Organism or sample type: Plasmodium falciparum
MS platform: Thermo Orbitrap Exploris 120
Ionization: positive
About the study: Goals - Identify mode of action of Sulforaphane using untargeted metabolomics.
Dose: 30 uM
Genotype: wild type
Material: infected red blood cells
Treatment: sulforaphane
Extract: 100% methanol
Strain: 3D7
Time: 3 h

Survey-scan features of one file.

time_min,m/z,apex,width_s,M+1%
17.68,413.790,5.7e5,41,-
17.68,166.050,5.2e5,55,-
17.68,211.108,3.2e5,50,-
17.70,212.090,7.6e5,10,-
17.70,268.154,3.9e5,16,-
17.70,392.228,2.6e5,10,-
17.71,226.180,2.3e6,13,-
17.71,340.248,2.0e6,6,20
17.71,277.180,9.9e5,7,17
17.71,412.797,6.0e5,24,51
17.71,459.272,5.8e5,10,-
17.71,311.185,4.7e5,13,-
17.71,239.128,4.5e5,6,-
17.71,295.190,4.5e5,6,-
17.71,289.249,4.1e5,7,-
17.71,165.055,4.0e5,4,-
17.71,356.243,3.6e5,8,-
17.71,294.206,3.6e5,12,-
17.71,183.065,3.4e5,6,-
17.71,348.217,3.3e5,11,-
17.71,332.207,2.8e5,6,-
17.71,287.149,2.8e5,6,-
17.71,269.211,2.7e5,15,-
17.71,139.050,2.6e5,8,-
17.71,334.752,2.5e5,9,-
17.71,221.117,2.4e5,6,-
17.71,538.385,2.3e5,7,-
17.71,203.107,2.3e5,6,-
17.71,404.214,2.2e5,4,-
17.73,102.055,1.8e6,27,-
17.73,104.071,1.5e6,44,-
17.73,84.044,2.2e5,39,-
17.74,503.298,4.7e5,25,25
17.74,415.246,4.5e5,17,-
17.74,382.780,2.7e5,7,61
17.76,526.372,8.1e5,28,54
17.76,547.324,2.4e5,10,-
17.77,223.097,1.1e6,11,-
17.77,323.269,8.5e5,9,-
17.77,300.265,4.5e5,9,-
17.77,420.296,2.9e5,16,-
17.77,196.133,2.5e5,9,-
17.79,324.217,1.6e6,7,18
17.79,428.276,1.5e6,10,-
17.79,292.191,6.7e5,16,-
17.79,227.164,5.4e5,14,-
17.79,224.164,5.3e5,9,-
17.79,304.248,4.3e5,7,-
17.79,193.134,4.0e5,49,-
17.79,198.185,3.8e5,5,-
17.79,298.249,3.1e5,9,-
17.79,316.285,2.8e5,10,-
17.79,308.091,2.4e5,8,-
17.79,332.280,2.4e5,6,-
17.79,257.150,2.3e5,118,-
17.79,615.424,2.2e5,22,-
17.81,278.211,2.3e6,10,16
17.81,327.008,2.0e6,9,-
17.81,329.005,1.9e6,11,-
17.81,616.177,1.6e6,12,43
17.81,149.023,1.5e6,11,-
17.81,413.289,1.2e6,66,-
17.81,222.149,1.2e6,11,-
17.81,243.207,1.1e6,16,-
17.81,230.248,9.9e5,14,-
17.81,238.180,9.8e5,10,-
17.81,244.191,9.3e5,11,-
17.81,197.128,9.2e5,7,-
17.81,253.191,7.8e5,9,-
17.81,216.232,7.5e5,16,-
17.81,177.055,7.3e5,7,-
17.81,280.264,7.3e5,6,-
17.81,542.395,7.3e5,9,43
17.81,247.227,6.2e5,12,-
17.81,220.133,6.1e5,10,-
17.81,234.185,6.0e5,12,-
17.81,235.180,6.0e5,14,-
17.81,275.175,6.0e5,9,-
17.81,254.175,5.9e5,10,-
17.81,310.201,5.7e5,11,-
17.81,331.002,5.7e5,11,-
17.81,303.207,5.7e5,15,-
17.81,296.258,4.6e5,10,-
17.81,360.181,4.2e5,10,-
17.81,199.169,4.2e5,8,-
17.81,163.075,4.0e5,12,-
17.81,288.253,4.0e5,9,-
17.81,100.076,3.9e5,82,-
17.81,236.164,3.8e5,10,-
17.81,372.066,3.7e5,8,-
17.81,132.102,3.7e5,62,-
17.81,255.232,3.6e5,8,-
17.81,270.243,3.3e5,12,-
17.81,272.197,3.3e5,8,-
17.81,205.086,3.2e5,6,-
17.81,461.374,3.0e5,6,-
17.81,299.233,3.0e5,5,-
17.81,343.332,2.9e5,5,-
17.81,240.196,2.8e5,10,-
17.81,271.227,2.6e5,11,-
17.81,687.201,2.6e5,4,-
17.81,200.165,2.3e5,4,-
17.82,192.138,1.7e6,14,-
17.82,228.149,1.1e6,9,-
17.82,290.186,8.4e5,12,-
17.82,238.144,7.8e5,18,-
17.82,272.259,6.5e5,9,-
17.82,343.154,6.0e5,5,-
17.82,403.233,5.9e5,14,-
17.82,340.241,5.0e5,15,-
17.82,388.212,4.7e5,10,-
17.82,295.238,4.4e5,16,-
17.82,411.322,4.4e5,12,-
17.82,438.369,3.9e5,14,-
17.82,214.180,3.8e5,15,-
17.82,293.222,3.6e5,6,-
17.82,297.160,3.5e5,8,-
17.82,231.170,2.9e5,8,-
17.82,209.154,2.6e5,6,-
17.82,166.086,2.2e5,6,-
17.84,400.245,1.5e6,31,-
17.84,365.207,6.2e5,21,-
17.84,250.180,6.0e5,11,-
17.84,158.154,5.7e5,10,-
17.84,679.462,4.9e5,5,-
17.84,342.265,4.6e5,5,-
17.84,614.489,4.4e5,8,-
17.84,216.196,3.3e5,6,-
17.84,298.274,3.2e5,11,-
17.84,275.258,3.2e5,5,-
17.84,227.200,3.1e5,15,-
17.84,429.279,3.0e5,8,-
17.84,245.201,2.8e5,6,-
17.84,176.128,2.8e5,86,-
17.84,257.222,2.8e5,12,-
17.85,383.218,1.8e6,19,18
17.85,228.196,9.1e5,10,-
17.85,194.154,8.4e5,15,-
17.85,703.575,7.5e5,17,-
17.85,229.191,6.1e5,14,-
17.85,640.314,5.7e5,8,-
17.85,350.268,5.3e5,14,-
17.85,223.180,5.1e5,16,-
17.85,658.717,4.6e5,5,-
17.85,351.251,4.4e5,10,-
17.85,232.181,4.1e5,7,-
17.85,183.113,3.9e5,8,-
17.85,261.160,3.5e5,16,-
17.85,263.212,3.3e5,11,-
17.85,353.207,3.1e5,13,-
17.85,212.176,3.0e5,9,-
17.85,217.107,2.9e5,13,-
17.85,242.211,2.9e5,7,-
17.85,250.119,2.8e5,9,-
17.85,151.096,2.7e5,9,-
17.85,356.254,2.3e5,48,-
17.87,227.169,1.6e6,37,-
17.87,208.170,1.1e6,14,-
17.87,812.544,7.7e5,29,-
17.87,286.310,7.6e5,14,-
17.87,654.215,5.2e5,5,-
17.87,671.924,4.9e5,5,-
17.87,199.180,4.4e5,17,-
17.87,291.243,4.2e5,10,-
17.87,254.248,3.4e5,10,-
17.87,347.233,2.6e5,6,-
17.88,790.560,2.0e6,30,-
17.88,227.181,1.5e6,37,-
17.88,475.873,5.9e5,12,-
17.88,686.202,5.2e5,23,-
17.88,640.407,5.2e5,7,-
17.88,112.087,3.4e5,23,-
17.90,228.173,1.7e6,34,-
17.90,371.265,1.1e6,27,-
17.90,114.091,1.0e6,13,-
17.90,145.097,6.6e5,90,-
17.90,100.112,6.6e5,64,-
17.90,476.374,6.1e5,12,-
17.90,663.019,5.2e5,8,-
17.90,195.123,4.9e5,193,-
17.90,230.175,4.0e5,19,-
17.90,350.327,3.4e5,12,-
17.90,241.191,3.1e5,9,-
17.91,678.516,5.7e5,10,-
17.91,212.164,4.9e5,15,-
17.91,316.259,3.6e5,16,-
17.91,311.233,2.8e5,9,-
17.91,336.311,2.8e5,9,-
17.93,624.236,9.8e5,16,45
17.93,636.499,5.9e5,10,-
17.93,758.222,5.7e5,8,-
17.93,758.570,5.4e5,13,-
17.93,155.118,3.5e5,14,-
17.94,394.315,1.0e6,26,-
17.94,667.421,8.5e5,6,-
17.94,440.358,7.7e5,28,-
17.94,698.526,7.7e5,24,-
17.94,671.825,6.0e5,8,-
17.94,227.188,6.0e5,16,-
17.94,247.180,5.6e5,15,-
17.94,285.254,5.2e5,23,-
17.94,537.167,5.1e5,7,-
17.94,113.071,4.5e5,18,-
17.94,399.251,4.1e5,14,-
17.94,342.077,3.8e5,13,-
17.94,313.176,3.8e5,14,-
17.94,671.624,3.1e5,8,-
17.94,811.669,3.0e5,10,-
17.96,215.175,2.2e6,33,-
17.96,352.306,1.3e6,16,-
17.96,396.332,1.3e6,22,-
17.96,308.280,1.1e6,18,-
17.96,198.149,9.1e5,24,-
17.96,649.911,9.0e5,13,-
17.96,227.166,8.4e5,22,-
17.96,842.345,5.3e5,8,-
17.96,172.133,4.8e5,15,-
17.96,300.265,4.5e5,6,-
17.96,335.279,4.3e5,12,-
17.96,291.207,3.0e5,12,-
17.96,80.508,2.9e5,10,-
17.97,454.366,1.2e6,11,-
17.97,187.126,7.5e5,11,-
17.97,632.308,7.3e5,6,-
17.97,291.253,7.0e5,24,-
17.97,371.327,3.8e5,11,-
17.97,343.307,3.2e5,16,-
17.99,632.000,6.9e5,13,-
17.99,623.094,6.8e5,5,-
17.99,741.465,5.0e5,9,-
17.99,113.337,4.9e5,10,-
17.99,684.731,4.0e5,10,-
17.99,193.134,3.9e5,6,-
18.00,423.183,1.4e6,26,-
18.00,453.299,1.1e6,12,-
18.00,620.484,1.1e6,10,-
18.00,340.247,1.0e6,22,-
18.00,679.428,7.7e5,7,-
18.00,645.609,7.0e5,5,-
18.00,526.874,5.8e5,6,-
18.00,391.296,4.9e5,15,-
18.00,216.179,4.8e5,17,-
18.00,436.329,4.5e5,8,-
18.00,138.091,3.0e5,9,-
18.00,180.102,2.8e5,8,-
18.00,210.124,2.7e5,6,-
18.02,697.522,1.7e6,17,-
18.02,229.182,1.6e6,37,-
18.02,658.616,1.3e6,9,-
18.02,616.482,1.3e6,5,-
18.02,248.165,1.1e6,27,-
18.02,791.563,1.0e6,18,-
18.02,652.412,6.1e5,11,-
18.03,672.025,1.4e6,8,-
18.03,627.598,1.3e6,8,-
18.03,453.400,8.0e5,10,-
18.03,616.298,7.5e5,8,-
18.03,348.257,6.4e5,20,-
18.03,207.124,5.0e5,18,-
18.05,341.764,2.1e6,33,-
18.05,454.367,1.5e6,6,-
18.05,672.424,9.9e5,16,-
18.05,663.319,8.6e5,6,-
18.05,679.440,7.0e5,13,-
18.06,227.168,1.7e6,31,-
18.06,676.126,1.2e6,10,-
18.06,203.081,1.2e6,27,-
18.06,453.271,1.1e6,6,-
18.06,624.305,9.4e5,21,-
18.06,620.210,8.3e5,8,-
18.06,698.140,8.1e5,8,-
18.06,656.191,7.8e5,9,-
18.06,734.796,7.4e5,6,-
18.06,685.545,7.1e5,9,-
18.06,624.487,5.4e5,8,-
18.06,605.584,4.1e5,7,-
18.08,453.310,2.1e6,18,29
18.08,667.221,1.8e6,14,-
18.08,453.382,1.8e6,10,-
18.08,645.309,1.4e6,19,-
18.08,650.112,1.2e6,8,-
18.08,679.583,9.1e5,6,-
18.08,652.503,8.0e5,5,-
18.08,671.723,7.9e5,12,-
18.08,566.930,7.9e5,13,-
18.08,113.337,7.3e5,6,-
18.08,292.227,7.1e5,16,-
18.08,412.305,6.7e5,13,-
18.08,470.342,6.5e5,16,-
18.08,710.225,6.3e5,10,-
18.08,671.423,6.2e5,9,-
18.08,623.296,6.1e5,9,-
18.08,768.554,5.3e5,5,-
18.08,401.248,4.7e5,21,-
18.08,768.981,3.9e5,8,-
18.08,163.133,3.5e5,23,-
18.09,462.851,1.9e6,26,-
18.09,619.479,1.4e6,27,-
18.09,446.323,1.4e6,27,-
18.09,454.848,1.3e6,23,-
18.09,645.209,1.0e6,5,-
18.09,660.417,9.8e5,5,-
18.09,680.728,9.7e5,17,-
18.09,684.832,9.4e5,7,-
18.09,667.322,9.3e5,23,-
18.09,788.543,6.3e5,30,-
18.09,435.322,6.3e5,9,-
18.09,485.388,5.4e5,15,-
18.09,162.149,4.7e5,16,-
18.09,467.360,4.1e5,17,-
18.11,632.401,2.1e6,5,-
18.11,648.320,1.5e6,7,-
18.11,705.445,1.4e6,5,-
18.11,476.329,1.3e6,26,-
18.11,636.804,7.0e5,17,-
18.11,636.129,5.9e5,16,-
18.11,178.144,5.4e5,24,-
18.11,118.086,4.8e5,6,-
18.11,187.144,3.9e5,6,-
18.13,680.476,2.0e6,26,-
18.13,636.402,1.5e6,16,-
18.13,441.344,1.1e6,26,-
18.13,632.101,8.0e5,15,-
18.13,623.195,7.8e5,9,-
18.13,689.235,7.4e5,5,-
18.13,526.432,5.8e5,20,-
18.14,454.325,2.2e6,15,-
18.14,77.394,1.7e6,21,-
18.14,636.311,1.3e6,5,-
18.14,671.825,1.3e6,9,-
18.14,649.610,1.2e6,13,-
18.14,671.523,1.1e6,5,-
18.14,668.423,1.1e6,7,-
18.14,640.905,1.0e6,7,-
18.14,410.327,9.6e5,11,-
18.14,671.623,9.4e5,6,-
18.14,620.302,9.4e5,8,-
18.14,383.296,8.5e5,19,-
18.14,714.896,8.5e5,5,-
18.14,652.321,8.4e5,15,-
18.14,695.507,7.5e5,16,-
18.14,693.836,7.4e5,5,-
18.14,649.710,7.3e5,6,-
18.14,467.324,6.6e5,15,-
18.14,169.879,5.5e5,16,-
18.14,452.337,5.3e5,13,-
18.14,552.448,5.0e5,16,-
18.14,77.505,4.1e5,24,-
18.16,654.214,1.8e6,12,-
18.16,645.408,1.8e6,6,-
18.16,632.308,1.5e6,6,-
18.16,675.984,1.3e6,7,-
18.16,680.013,1.2e6,16,-
18.16,690.547,1.2e6,14,115
18.16,632.492,1.1e6,5,-
18.16,671.924,1.0e6,19,-
18.16,644.226,1.0e6,7,-
18.16,705.223,9.3e5,10,-
18.16,724.788,9.2e5,8,-
18.16,676.027,8.4e5,5,-
18.16,340.272,6.8e5,16,-
18.16,137.346,5.4e5,18,-
18.16,210.168,4.4e5,24,-
18.17,676.428,2.2e6,3,-
18.17,906.683,1.7e6,22,-
18.17,667.421,1.5e6,10,-
18.17,680.465,1.3e6,15,-
18.17,658.516,1.3e6,14,-
18.17,435.332,1.3e6,20,-
18.17,566.428,1.0e6,30,-
18.17,690.659,1.0e6,10,-
18.17,689.334,9.7e5,16,-
18.17,597.433,8.4e5,15,-
18.17,641.006,8.3e5,17,-
18.17,632.200,8.3e5,5,-
18.17,249.206,6.7e5,27,-
18.17,498.321,6.7e5,16,-
18.19,654.114,1.7e6,15,-
18.19,640.222,1.3e6,7,-
18.19,469.338,1.3e6,27,-
18.19,680.831,1.1e6,7,-
18.19,662.817,1.0e6,15,-
18.19,652.504,9.1e5,4,-
18.19,685.655,8.3e5,12,-
18.19,665.975,7.3e5,8,-
18.19,436.335,7.3e5,10,-
18.19,617.180,5.5e5,5,-
18.19,491.299,4.9e5,15,-
18.20,453.388,1.6e6,19,28
18.20,636.504,1.4e6,7,-
18.20,656.415,1.2e6,8,-
18.20,202.217,1.2e6,27,-
18.20,658.818,8.9e5,7,-
18.20,698.239,8.0e5,5,-
18.20,680.629,7.7e5,15,-
18.20,700.441,7.7e5,6,-
18.20,680.984,7.6e5,6,-
18.20,661.491,7.0e5,5,-
18.20,612.298,4.9e5,9,-
18.22,654.315,1.2e6,11,-
